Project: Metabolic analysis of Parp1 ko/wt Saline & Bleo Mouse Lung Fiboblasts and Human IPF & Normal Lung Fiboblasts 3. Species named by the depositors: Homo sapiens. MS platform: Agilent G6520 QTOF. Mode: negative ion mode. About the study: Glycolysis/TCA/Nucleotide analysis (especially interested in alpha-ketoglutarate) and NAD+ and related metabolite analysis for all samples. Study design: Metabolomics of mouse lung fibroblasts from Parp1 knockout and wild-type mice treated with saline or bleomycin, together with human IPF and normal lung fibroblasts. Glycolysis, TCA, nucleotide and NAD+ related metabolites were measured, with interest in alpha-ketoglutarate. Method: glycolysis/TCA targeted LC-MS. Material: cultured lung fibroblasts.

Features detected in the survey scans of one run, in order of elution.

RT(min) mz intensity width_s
34.72 142.021 4.9e2 12
34.74 756.982 6.4e2 16
34.75 232.922 6.9e2 11
34.75 724.599 6.2e2 13
34.75 1080.013 5.7e2 62
34.75 481.965 5.6e2 15
34.79 305.016 7.2e2 14
34.79 187.097 5.2e2 47
34.79 593.971 4.9e2 9
34.80 223.021 9.1e2 35
34.80 725.512 6.6e2 37
34.82 150.932 9.1e2 15
34.84 232.926 7.1e2 8
34.85 469.944 5.1e2 10
34.87 339.030 6.3e2 14
34.92 607.000 5.2e2 18
